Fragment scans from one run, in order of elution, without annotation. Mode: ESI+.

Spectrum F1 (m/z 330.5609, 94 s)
(144.0467,12) (149.0596,21) (162.0555,100) (163.0584,18) (164.0612,10) (174.0220,11) (190.0513,44) (192.0374,10) (200.0038,8) (202.0198,8) (208.0590,42) (210.0442,25) (220.0293,15) (236.0395,17) (237.0255,7) (238.0401,33) (256.0495,29) (264.0218,23) (282.0267,92) (283.0301,8) (284.0292,8) (300.0385,13)

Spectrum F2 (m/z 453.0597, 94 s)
(116.0541,6) (162.0537,18) (190.0548,11) (191.0555,6) (192.0181,7) (202.0166,13) (220.0258,11) (224.0225,6) (228.0513,14) (238.0459,14) (239.0392,8) (254.0276,14) (255.9848,8) (256.0496,17) (264.0164,23) (282.0275,100) (284.0165,6) (300.0343,22) (352.0505,10) (412.0615,7) (451.2115,6) (453.0629,48)

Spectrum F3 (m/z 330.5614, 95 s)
(149.0576,15) (162.0547,100) (163.0558,11) (190.0483,31) (191.0478,5) (192.0293,9) (202.0185,6) (207.0519,5) (208.0583,33) (209.0613,5) (210.0469,12) (218.0136,6) (220.0300,10) (228.0531,6) (236.0222,8) (236.0474,6) (256.0488,19) (264.0166,19) (281.9813,6) (282.0273,71) (286.0210,7) (300.0378,12)

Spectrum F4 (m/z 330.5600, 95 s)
(144.0468,5) (149.0631,5) (162.0548,100) (163.0581,11) (190.0475,15) (192.0331,10) (200.0037,5) (202.0214,9) (203.0202,6) (208.0613,35) (209.0693,5) (210.0454,13) (220.0281,9) (228.0529,12) (236.0263,6) (246.0058,6) (254.0300,12) (256.0508,13) (264.0180,24) (282.0268,65) (283.0233,5) (300.0378,14)

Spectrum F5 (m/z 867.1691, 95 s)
(202.0176,4) (221.0316,3) (226.0453,4) (238.0372,4) (246.0180,8) (256.0509,4) (264.0206,17) (281.9704,4) (282.0280,28) (283.0378,5) (286.0138,4) (300.0422,8) (453.0630,100) (454.0645,18) (455.0632,5) (471.0710,35) (472.0836,5) (494.0818,3) (660.1087,32) (661.1163,6) (662.1244,5) (698.0616,3)

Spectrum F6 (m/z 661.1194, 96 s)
(162.0554,19) (190.0498,5) (192.0350,6) (202.0177,5) (208.0593,16) (238.0396,8) (246.0058,7) (252.0217,9) (264.0215,24) (265.0247,7) (273.0232,7) (282.0262,38) (283.0323,10) (300.0413,9) (301.0451,5) (359.0433,6) (453.0613,100) (454.0625,16) (455.0631,6) (471.0709,25) (472.0799,4) (509.0213,5)

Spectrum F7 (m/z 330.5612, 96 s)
(144.0461,8) (149.0601,8) (162.0560,100) (163.0586,12) (174.0214,11) (190.0522,23) (192.0371,6) (202.0175,15) (208.0181,5) (208.0594,34) (210.0449,16) (220.0278,10) (228.0547,12) (230.0404,7) (236.0393,13) (238.0398,12) (254.0431,7) (255.0329,5) (256.0491,20) (264.0177,8) (282.0305,75) (300.0363,9)

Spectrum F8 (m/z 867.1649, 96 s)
(202.0218,9) (246.0022,5) (264.0207,16) (282.0290,55) (283.0377,4) (284.0221,3) (300.0336,4) (335.7301,4) (387.0224,3) (425.7236,5) (452.9283,4) (453.0058,3) (453.0589,100) (454.0631,26) (455.0611,7) (471.0703,40) (472.0774,7) (473.0632,3) (660.1139,38) (661.1180,19) (662.1133,4) (698.0564,3)

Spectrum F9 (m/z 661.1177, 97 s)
(162.0530,17) (192.0373,5) (202.0141,8) (208.0592,20) (210.0456,5) (220.0256,8) (221.0275,5) (236.0194,5) (238.0382,9) (246.0067,6) (254.0318,5) (256.0490,5) (264.0179,35) (282.0267,45) (300.0402,5) (370.0339,5) (453.0596,100) (453.5523,6) (454.0620,31) (471.0713,35) (472.0751,17) (475.0518,4)

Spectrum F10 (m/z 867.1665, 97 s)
(202.0194,5) (238.0394,6) (246.0029,8) (263.9907,5) (264.0172,24) (282.0266,45) (283.0327,12) (284.0293,8) (300.0408,7) (344.0411,7) (452.9999,6) (453.0618,100) (454.0624,25) (471.0689,46) (471.7083,5) (472.0815,11) (480.0195,5) (660.1071,26) (661.1110,16) (662.1428,5) (698.0510,7) (726.7493,7)

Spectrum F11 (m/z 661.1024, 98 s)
(78.0500,7) (162.0540,12) (174.0262,9) (202.0200,8) (208.0583,9) (238.0412,25) (264.0217,13) (282.0271,52) (283.0237,7) (300.0418,10) (301.0441,9) (393.9771,7) (453.0602,100) (454.0669,25) (457.0529,7) (457.0827,10) (459.0994,11) (471.0702,37) (472.0810,11) (473.0805,8) (509.0461,7) (546.0426,8)

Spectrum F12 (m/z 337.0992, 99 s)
(133.9817,35) (140.9753,42) (162.0552,100) (190.0208,33) (197.0698,33) (206.1144,36) (208.0070,33) (240.0677,38) (258.8571,35) (265.0368,45) (274.9891,45) (275.8966,62) (282.0278,80) (291.1281,55) (297.9491,67) (300.1630,47) (310.9065,67) (312.1356,51) (313.9383,44) (321.1632,45) (333.8791,69) (335.1847,69)

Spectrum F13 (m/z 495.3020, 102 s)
(147.0462,11) (155.0775,9) (155.1149,17) (162.0622,9) (247.0629,13) (281.9926,9) (338.9464,11) (347.0533,13) (362.4051,9) (410.7291,9) (418.0647,9) (433.8858,9) (437.9981,10) (439.0816,9) (441.4734,12) (453.9762,10) (460.5254,11) (472.1898,12) (493.2400,12) (493.2843,60) (493.4023,10) (495.2973,100)

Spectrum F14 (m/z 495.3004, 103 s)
(155.1175,15) (239.1064,7) (308.3624,6) (323.1486,6) (336.9149,7) (338.4023,5) (350.8499,7) (367.1341,5) (378.3865,5) (390.0495,7) (408.3695,6) (415.2127,5) (422.9669,9) (426.9674,6) (430.9921,5) (460.8890,9) (471.1798,6) (473.0670,5) (480.0629,6) (489.7780,6) (493.2781,60) (495.2964,100)

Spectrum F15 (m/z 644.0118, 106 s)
(226.1488,8) (248.9315,8) (305.8793,12) (316.1055,9) (322.6742,10) (324.9792,12) (335.1903,8) (355.0611,8) (358.2425,12) (417.3687,10) (425.9370,12) (466.5598,8) (500.6582,11) (521.4564,12) (521.9915,10) (533.0768,8) (543.1454,13) (549.4995,11) (557.9553,12) (564.0743,9) (594.7861,8) (644.0065,100)

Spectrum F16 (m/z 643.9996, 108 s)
(83.0188,12) (215.9868,8) (254.9029,11) (264.0179,8) (289.0467,8) (329.0035,13) (371.7990,8) (384.0371,13) (419.3318,9) (438.0977,9) (446.5339,9) (458.1360,9) (459.6937,9) (478.9286,14) (484.3516,11) (498.9388,12) (501.1216,11) (508.4816,11) (546.0317,8) (583.7782,11) (593.4542,12) (644.0083,100)

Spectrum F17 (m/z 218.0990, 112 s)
(84.9615,21) (97.0627,10) (102.9705,13) (113.0355,29) (115.0754,47) (122.0426,38) (128.9871,7) (135.0089,19) (143.0043,7) (146.9961,15) (152.0522,8) (153.0131,13) (161.0141,8) (161.0673,99) (170.0697,100) (171.0326,7) (171.0730,14) (179.0242,7) (179.0591,7) (189.0438,37) (195.0609,14) (207.0550,71)

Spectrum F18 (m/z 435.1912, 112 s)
(143.0397,17) (158.9301,12) (161.0469,22) (169.0084,13) (171.0303,11) (179.0592,13) (189.0423,40) (207.0547,49) (225.0647,43) (246.0781,18) (247.1215,28) (250.0730,13) (254.9633,11) (275.1162,17) (289.0333,11) (293.1237,85) (303.1101,48) (321.1216,100) (331.0935,12) (339.0606,14) (339.1295,91) (390.0025,13)

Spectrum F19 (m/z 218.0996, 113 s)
(87.0802,9) (97.0658,8) (113.0365,17) (115.0741,32) (122.0417,49) (128.9884,17) (135.0038,12) (146.9955,9) (152.0595,6) (153.0141,24) (161.0652,85) (165.0096,9) (170.0694,100) (171.0351,10) (171.0740,14) (173.0773,8) (179.0554,12) (189.0428,28) (195.0572,8) (207.0534,45) (213.0738,7) (218.0997,16)

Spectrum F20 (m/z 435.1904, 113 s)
(134.0440,8) (143.0405,23) (153.0199,8) (161.0495,8) (179.0626,9) (189.0439,13) (207.0548,30) (225.0632,23) (229.1085,9) (235.0464,8) (246.0690,13) (275.1138,11) (293.1270,14) (303.1063,19) (314.0368,8) (321.1215,57) (322.1285,10) (339.1338,100) (340.0965,20) (340.1357,9) (361.0520,7) (433.1559,10)

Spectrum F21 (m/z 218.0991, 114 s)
(84.9620,20) (97.0646,11) (102.9710,10) (107.0258,8) (113.0369,32) (115.0752,30) (122.0408,16) (128.0211,7) (143.0372,11) (144.0795,8) (146.9969,11) (153.0154,18) (161.0124,7) (161.0640,59) (170.0708,100) (171.0715,10) (172.0639,12) (179.0617,17) (189.0427,42) (195.0617,12) (204.0569,7) (207.0524,46)

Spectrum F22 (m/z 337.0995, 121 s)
(127.0390,3) (199.9946,3) (201.0533,3) (206.1166,8) (208.1144,2) (222.2229,3) (228.2243,3) (231.1350,3) (233.1541,2) (236.0274,3) (252.0703,3) (261.0453,3) (265.0938,5) (280.9409,3) (283.0116,2) (284.9491,2) (292.8745,2) (296.9760,3) (300.1273,2) (319.1996,4) (331.2178,4) (337.1039,100)

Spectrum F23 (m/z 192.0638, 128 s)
(112.0476,4) (113.0487,4) (116.0629,3) (128.0495,8) (131.0514,2) (132.0353,4) (133.1030,17) (135.0437,7) (145.0863,5) (146.0608,100) (146.1266,3) (147.0608,13) (147.1076,4) (148.0591,3) (163.0228,3) (165.0127,3) (167.9594,5) (173.1481,3) (174.0571,36) (175.0595,2) (184.1036,5)

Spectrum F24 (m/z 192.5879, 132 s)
(81.8868,2) (107.0484,2) (118.0428,2) (122.0702,2) (128.0497,8) (129.0545,3) (132.0458,3) (133.0652,2) (134.9437,2) (135.0413,4) (142.9941,2) (145.1066,2) (146.0599,100) (146.9949,2) (147.0427,2) (147.0645,9) (150.0918,3) (170.9671,4) (174.0534,12) (175.0448,1) (182.0150,2) (183.0137,2)

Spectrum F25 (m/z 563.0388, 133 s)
(85.9142,1) (137.0977,1) (140.0608,2) (156.0113,5) (206.0444,2) (222.0438,2) (271.0351,4) (291.1502,2) (292.8979,1) (292.9719,2) (293.0139,100) (293.9687,2) (294.0159,10) (295.0114,11) (296.0093,2) (311.0258,4) (312.0200,2) (344.9915,2) (363.0094,6) (435.9613,2) (445.9497,2) (542.0892,2)

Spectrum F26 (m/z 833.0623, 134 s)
(83.9470,2) (109.0462,1) (182.0049,1) (250.9393,2) (271.0294,4) (293.0133,100) (294.0146,17) (295.0117,6) (296.0091,2) (311.0239,7) (347.0005,1) (504.2415,1) (519.3585,2) (531.3088,1) (562.0187,1) (563.0390,20) (564.0444,4) (565.0326,3) (566.0279,2) (567.6706,1) (597.0051,2) (684.9816,1)

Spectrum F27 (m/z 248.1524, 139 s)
(91.0534,3) (105.0714,3) (112.1106,13) (119.0492,8) (129.1373,6) (131.0485,3) (155.1177,31) (163.0402,3) (172.1463,3) (178.0777,4) (182.0730,3) (197.0936,4) (210.0701,6) (212.1814,5) (225.0909,100) (226.0928,15) (227.0925,4) (227.1472,10) (229.2042,32) (230.2046,4) (240.1427,9) (248.1533,74)

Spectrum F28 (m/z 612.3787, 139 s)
(118.0853,100) (149.0065,9) (331.9183,9) (335.0150,8) (345.1549,8) (352.1910,11) (365.8423,11) (402.3464,7) (409.3771,7) (410.0311,7) (421.2097,7) (432.4764,7) (443.8628,8) (445.5440,9) (452.0845,8) (459.9949,8) (482.9773,24) (495.2941,13) (505.7541,8) (525.9808,8) (534.1546,8) (612.3796,10)

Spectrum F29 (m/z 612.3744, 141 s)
(118.0851,100) (119.0880,9) (156.1229,10) (165.0479,10) (200.0301,10) (218.1232,8) (271.9854,8) (314.1298,8) (348.2040,8) (383.6968,8) (412.4525,8) (440.7026,10) (443.9679,8) (447.1596,12) (452.2658,8) (480.4397,8) (495.2961,40) (496.2948,9) (509.0111,10) (520.4401,8) (525.0325,9) (551.4403,10)

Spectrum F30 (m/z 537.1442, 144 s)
(132.9943,7) (205.0184,42) (206.0142,7) (223.0310,85) (224.0335,8) (241.0377,100) (242.0430,13) (243.0316,5) (256.8580,13) (259.0511,8) (260.0680,5) (262.0933,5) (264.8703,5) (281.6871,5) (371.0232,5) (371.0815,73) (372.0699,9) (372.1019,8) (389.0918,49) (390.1027,18) (391.0946,10) (412.1070,10)

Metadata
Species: Homo sapiens
MS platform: impact
Preparation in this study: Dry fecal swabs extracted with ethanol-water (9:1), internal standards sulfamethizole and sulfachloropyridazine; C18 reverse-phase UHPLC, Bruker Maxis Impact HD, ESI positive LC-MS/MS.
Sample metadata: extract: ethanol-water (9:1); time: day 24; material: feces; clinical group: healthy; method: C18 reverse phase, ESI positive, Maxis Impact HD
Data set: Malawi Legume Study
